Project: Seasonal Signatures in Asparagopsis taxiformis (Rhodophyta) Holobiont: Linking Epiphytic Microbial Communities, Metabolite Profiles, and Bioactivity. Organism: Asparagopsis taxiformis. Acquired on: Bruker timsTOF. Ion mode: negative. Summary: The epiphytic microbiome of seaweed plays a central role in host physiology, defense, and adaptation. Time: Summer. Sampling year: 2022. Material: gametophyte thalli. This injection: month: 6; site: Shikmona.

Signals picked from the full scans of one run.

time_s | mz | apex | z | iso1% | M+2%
733 | 428.8374 | 1.5e3 | - | - | -
734 | 375.8551 | 2.7e3 | - | - | -
734 | 403.8231 | 1.8e3 | - | - | -
735 | 100.9858 | 5.5e3 | - | - | -
735 | 546.8256 | 3.8e3 | - | - | -
735 | 367.8831 | 3.5e3 | - | - | -
735 | 350.8702 | 3.1e3 | - | - | -
735 | 718.7614 | 2.1e3 | - | - | -
735 | 522.8070 | 1.9e3 | - | - | -
735 | 580.8130 | 1.4e3 | - | - | -
735 | 602.7605 | 1.1e3 | - | - | -
736 | 284.8678 | 5.9e3 | - | - | -
736 | 416.8422 | 3.3e3 | - | - | -
736 | 204.9137 | 3.0e3 | - | - | -
736 | 310.9353 | 2.2e3 | - | - | -
736 | 628.7723 | 1.5e3 | - | - | -
737 | 272.8837 | 6.5e3 | - | - | -
737 | 177.8958 | 1.4e3 | - | - | -
737 | 328.8896 | 1.1e3 | - | - | -
738 | 144.9756 | 5.0e3 | - | - | -
738 | 390.8319 | 4.5e3 | - | - | -
738 | 416.8999 | 1.9e3 | - | - | -
738 | 395.8509 | 1.6e3 | - | - | -
738 | 474.8483 | 1.5e3 | - | - | -
738 | 368.8850 | 1.2e3 | - | - | -
741 | 384.8764 | 1.4e3 | - | - | -
742 | 376.9071 | 2.7e3 | - | - | -
742 | 434.8544 | 2.1e3 | - | - | -
743 | 162.9603 | 3.6e3 | - | - | -
743 | 244.9062 | 1.9e3 | - | - | -
743 | 304.9009 | 1.3e3 | - | - | -
746 | 264.9089 | 2.9e3 | - | - | -
747 | 270.9431 | 2.0e3 | - | - | -
747 | 184.9682 | 1.3e3 | - | - | -
748 | 220.9143 | 1.6e3 | - | - | -
751 | 436.8434 | 1.6e3 | - | - | -
752 | 370.8729 | 2.1e3 | - | - | -
754 | 273.8835 | 1.6e3 | - | - | -
759 | 158.9440 | 1.3e3 | - | - | -
761 | 224.9162 | 1.9e3 | - | - | -
761 | 204.9711 | 1.6e3 | - | - | -
764 | 134.9734 | 1.2e3 | - | - | -
765 | 330.8804 | 1.3e3 | - | - | -
774 | 330.8806 | 1.2e3 | - | - | -
776 | 718.3146 | 1.3e3 | - | - | -
784 | 270.9425 | 1.5e3 | - | - | -
784 | 154.9476 | 1.4e3 | - | - | -
793 | 201.0255 | 1.5e3 | - | - | -
798 | 217.0033 | 4.2e3 | - | - | -
805 | 222.9153 | 4.4e3 | - | - | -
805 | 264.9262 | 1.5e3 | - | - | -
807 | 141.0171 | 4.5e3 | - | - | -
807 | 288.8877 | 1.9e3 | - | - | -
808 | 306.8977 | 1.5e3 | - | - | -
808 | 270.9428 | 1.5e3 | - | - | -
809 | 156.9435 | 1.8e3 | - | - | -
811 | 434.8458 | 2.4e3 | - | - | -
811 | 376.9072 | 1.4e3 | - | - | -
813 | 328.8802 | 3.8e3 | - | - | -
815 | 394.8513 | 4.0e3 | - | - | -
815 | 440.8610 | 3.5e3 | - | - | -
816 | 500.8162 | 1.8e3 | - | - | -
816 | 456.8039 | 1.8e3 | - | - | -
816 | 246.9428 | 1.3e3 | - | - | -
817 | 416.8423 | 2.2e3 | - | - | -
818 | 506.8327 | 1.9e3 | - | - | -
819 | 244.9062 | 2.2e3 | - | - | -
820 | 144.9649 | 4.1e3 | - | - | -
822 | 299.0448 | 3.9e3 | - | - | -
823 | 301.0526 | 4.5e3 | - | - | -
823 | 343.0627 | 1.9e3 | - | - | -
823 | 321.0809 | 1.8e3 | - | - | -
823 | 512.9806 | 1.7e3 | - | - | -
824 | 221.0673 | 6.0e3 | - | - | -
824 | 339.0033 | 4.2e3 | - | - | -
824 | 140.9783 | 3.5e3 | - | - | -
824 | 407.0161 | 2.5e3 | - | - | -
824 | 341.0451 | 2.2e3 | - | - | -
824 | 378.9949 | 1.4e3 | - | - | -
825 | 220.1470 | 5.1e3 | - | - | -
825 | 315.1579 | 4.4e3 | - | - | -
825 | 718.3149 | 1.3e3 | - | - | -
827 | 220.9139 | 1.6e3 | - | - | -
829 | 261.0256 | 1.4e3 | - | - | -
830 | 284.8677 | 3.5e3 | - | - | -
831 | 350.8397 | 2.7e3 | - | - | -
831 | 310.8783 | 2.4e3 | - | - | -
831 | 161.1006 | 1.6e3 | - | - | -
832 | 390.8321 | 2.1e3 | - | - | -
834 | 178.9032 | 6.6e3 | - | - | -
835 | 277.1844 | 4.9e3 | - | - | -
835 | 180.9265 | 1.4e3 | - | - | -
835 | 260.8495 | 1.3e3 | - | - | -
836 | 292.1928 | 3.7e3 | - | - | -
839 | 206.1553 | 2.6e3 | - | - | -
839 | 352.8631 | 1.8e3 | - | - | -
840 | 156.9212 | 4.3e3 | - | - | -
840 | 291.2000 | 3.5e3 | - | - | -
840 | 171.1394 | 1.6e3 | - | - | -
841 | 311.1688 | 2.4e3 | - | - | -
841 | 300.8111 | 1.4e3 | - | - | -
842 | 286.8911 | 2.0e3 | - | - | -
843 | 196.8695 | 2.0e3 | - | - | -
844 | 305.2157 | 2.4e3 | - | - | -
846 | 325.1847 | 2.9e3 | - | - | -
846 | 115.9207 | 1.4e3 | - | - | -
847 | 359.2628 | 1.2e3 | - | - | -
849 | 339.2007 | 5.3e3 | - | - | -
849 | 274.1815 | 2.7e3 | - | - | -
849 | 256.8471 | 2.6e3 | - | - | -
853 | 473.2832 | 3.4e3 | - | - | -
853 | 326.3155 | 1.6e3 | - | - | -
855 | 216.8542 | 3.1e3 | - | - | -
855 | 489.2691 | 1.1e3 | - | - | -
857 | 339.2368 | 1.5e3 | - | - | -
858 | 429.2475 | 2.6e3 | - | - | -
858 | 158.9393 | 1.5e3 | - | - | -
859 | 199.1708 | 4.8e3 | - | - | -
860 | 325.3118 | 6.1e3 | - | - | -
861 | 419.1518 | 3.2e3 | - | - | -
861 | 135.8949 | 1.9e3 | - | - | -
861 | 421.1488 | 1.8e3 | - | - | -
862 | 174.8412 | 1.9e3 | - | - | -
862 | 343.2679 | 1.8e3 | - | - | -
862 | 383.1753 | 1.6e3 | - | - | -
862 | 391.3116 | 1.4e3 | - | - | -
862 | 176.8850 | 1.4e3 | - | - | -
864 | 702.5971 | 5.0e3 | - | - | -
864 | 813.5732 | 1.8e3 | - | - | -
865 | 170.8452 | 2.0e3 | - | - | -
866 | 174.8874 | 3.3e3 | - | - | -
866 | 534.4093 | 3.0e3 | - | - | -
866 | 225.1867 | 2.6e3 | - | - | -
866 | 467.2313 | 2.5e3 | - | - | -
866 | 216.8332 | 2.3e3 | - | - | -
867 | 641.5736 | 5.7e3 | 1 | 54 | -
867 | 390.3125 | 5.6e3 | - | - | -
867 | 687.5791 | 4.2e3 | - | - | -
867 | 718.3153 | 4.0e3 | 1 | 37 | -
867 | 409.2653 | 3.6e3 | - | - | -
867 | 312.2917 | 2.7e3 | - | - | -
867 | 449.2947 | 1.9e3 | - | - | -
867 | 130.9444 | 1.9e3 | - | - | -
867 | 443.1421 | 1.8e3 | - | - | -
867 | 214.8354 | 1.2e3 | - | - | -
867 | 692.2912 | 1.1e3 | - | - | -
868 | 445.2401 | 5.6e3 | - | - | -
868 | 519.3913 | 3.7e3 | 1 | 45 | -
868 | 375.2940 | 3.1e3 | - | - | -
868 | 510.3650 | 3.0e3 | - | - | -
868 | 533.3521 | 3.0e3 | 1 | 51 | -
868 | 512.3619 | 1.6e3 | - | - | -
868 | 864.5786 | 1.1e3 | - | - | -
869 | 100.9338 | 4.5e3 | - | - | -
870 | 467.2872 | 6.5e3 | 1 | 41 | -
870 | 213.1864 | 2.4e3 | - | - | -
871 | 474.3880 | 4.8e3 | 1 | 40 | -
871 | 676.2706 | 2.8e3 | - | - | -
871 | 453.2709 | 2.6e3 | - | - | -
871 | 172.9582 | 2.6e3 | - | - | -
871 | 465.2245 | 1.9e3 | - | - | -
871 | 198.8968 | 1.9e3 | - | - | -
871 | 682.3339 | 1.7e3 | - | - | -
872 | 136.8919 | 5.6e3 | - | - | -
872 | 511.3602 | 3.3e3 | - | - | -
872 | 703.5971 | 2.0e3 | - | - | -
872 | 617.4832 | 1.9e3 | - | - | -
872 | 535.4084 | 1.1e3 | - | - | -
873 | 284.2602 | 5.5e3 | - | - | -
873 | 688.5814 | 2.3e3 | - | - | -
873 | 446.2419 | 2.0e3 | - | - | -
873 | 516.2887 | 1.4e3 | - | - | -
873 | 423.0280 | 1.3e3 | - | - | -
874 | 686.3092 | 3.3e3 | 1 | 50 | -
874 | 236.9164 | 2.3e3 | - | - | -
874 | 587.3394 | 1.4e3 | - | - | -
875 | 700.3249 | 6.8e3 | - | - | -
875 | 379.3582 | 2.3e3 | - | - | -
876 | 156.9550 | 1.3e3 | - | - | -
877 | 240.0792 | 1.8e3 | - | - | -
877 | 261.0605 | 1.4e3 | - | - | -
878 | 239.2023 | 3.3e3 | - | - | -
879 | 701.3283 | 2.5e3 | - | - | -
880 | 299.0448 | 1.2e3 | - | - | -
881 | 276.8751 | 3.1e3 | - | - | -
